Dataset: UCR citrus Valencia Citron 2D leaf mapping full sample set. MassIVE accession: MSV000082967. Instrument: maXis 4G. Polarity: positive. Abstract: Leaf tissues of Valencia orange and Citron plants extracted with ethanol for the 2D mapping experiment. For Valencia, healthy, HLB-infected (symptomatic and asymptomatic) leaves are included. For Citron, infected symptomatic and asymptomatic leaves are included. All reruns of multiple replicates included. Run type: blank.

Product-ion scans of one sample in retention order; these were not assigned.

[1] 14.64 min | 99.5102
m/z  intensidade
98.005  43
97.007  83
89.000  31
88.002  100
79.993  7
78.997  17

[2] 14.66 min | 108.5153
m/z  intensidade
107.015  11
103.949  7
98.949  10
98.012  100
97.006  19
96.004  8
94.009  6
93.012  8
88.001  8
87.002  22

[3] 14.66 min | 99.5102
m/z  intensidade
98.007  19
97.008  100
93.998  2
91.007  2
89.000  19
88.002  44
83.993  2
80.992  2
79.995  3
78.997  5

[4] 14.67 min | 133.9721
m/z  intensidade
133.971  33
125.946  15
123.961  100
118.966  23
116.973  17
115.962  66
105.944  27
99.003  18
92.902  19
84.926  19

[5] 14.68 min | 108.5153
m/z  intensidade
107.015  10
106.016  32
98.122  11
98.011  100
97.009  33
96.007  24
95.010  10
88.002  44
87.001  93
85.006  33

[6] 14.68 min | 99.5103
m/z  intensidade
98.005  90
97.029  7
97.008  100
96.007  7
89.000  48
88.002  80
79.995  9
78.997  35
76.934  6
74.937  12

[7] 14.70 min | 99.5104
m/z  intensidade
98.005  42
97.008  100
96.008  28
93.000  4
89.001  7
88.003  62
87.003  84
78.999  8
78.000  9
76.018  4

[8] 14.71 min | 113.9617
m/z  intensidade
113.961  100
108.957  7
103.008  5
102.008  7
100.942  12
100.002  6
90.999  13
90.945  45
89.994  4
81.993  6

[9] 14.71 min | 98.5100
m/z  intensidade
97.008  23
96.008  80
95.010  4
93.001  3
92.946  2
90.946  5
88.000  20
87.002  100
83.995  3
77.998  19

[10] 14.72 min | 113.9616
m/z  intensidade
113.961  100
108.957  9
100.941  15
100.003  5
99.007  2
91.999  2
91.945  2
91.000  11
90.945  52
81.995  4

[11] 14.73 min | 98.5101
m/z  intensidade
97.008  18
96.007  55
89.962  4
88.001  12
87.070  3
87.003  100
86.003  7
82.995  11
79.013  4
77.997  8

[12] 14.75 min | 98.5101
m/z  intensidade
97.006  18
96.007  71
95.008  5
90.944  4
89.961  2
88.002  5
87.002  100
82.995  5
78.997  4
77.996  19

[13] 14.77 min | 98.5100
m/z  intensidade
97.007  12
96.006  41
95.010  5
90.943  6
89.935  3
88.022  4
88.003  6
87.002  100
86.007  4
78.000  4

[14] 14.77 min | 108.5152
m/z  intensidade
106.030  31
105.016  12
98.013  9
97.024  29
96.008  94
95.011  15
88.001  5
87.002  100
86.006  18
77.998  30

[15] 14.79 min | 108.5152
m/z  intensidade
106.033  12
99.945  5
97.026  27
96.007  84
95.010  11
87.002  100
86.004  12
83.995  5
82.995  5
77.996  19

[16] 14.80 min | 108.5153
m/z  intensidade
106.031  36
105.010  12
97.028  24
96.007  100
95.010  10
90.943  9
88.020  17
87.003  93
86.005  15
77.996  10

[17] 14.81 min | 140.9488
m/z  intensidade
140.950  100
131.971  21
128.944  11
116.984  27
113.961  18
111.965  11
102.944  8
98.971  17
90.943  11
89.938  8

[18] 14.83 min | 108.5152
m/z  intensidade
106.030  18
97.023  7
97.011  6
96.007  51
95.008  10
87.001  100
86.005  16
85.003  6
80.931  5
77.996  9

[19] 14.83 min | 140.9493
m/z  intensidade
140.949  100
131.959  7
119.967  7
116.987  8
106.942  9
98.975  18
97.964  8
95.052  7
90.945  14
89.938  8

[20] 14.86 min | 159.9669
m/z  intensidade
159.965  41
153.965  19
150.953  27
147.967  32
146.957  42
141.955  34
135.941  34
131.973  45
128.949  100
118.940  20

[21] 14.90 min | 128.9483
m/z  intensidade
128.948  100
126.017  9
118.939  10
106.032  20
105.954  9

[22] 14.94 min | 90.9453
m/z  intensidade
90.944  25
89.002  27
88.022  39
88.004  91
87.001  100
83.997  14
82.996  21
79.017  16
77.996  16

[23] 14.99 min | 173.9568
m/z  intensidade
150.970  31
149.960  34
149.939  20
142.951  20
131.975  24
131.948  32
121.007  20
118.944  23
113.962  21
90.945  100

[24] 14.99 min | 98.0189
m/z  intensidade
96.007  41
90.943  4
88.958  6
87.003  100
86.007  12
77.997  16
75.922  5

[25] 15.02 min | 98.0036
m/z  intensidade
96.008  17
94.012  8
90.945  21
89.000  13
88.002  12
87.003  100
77.997  6
76.997  6
75.921  5
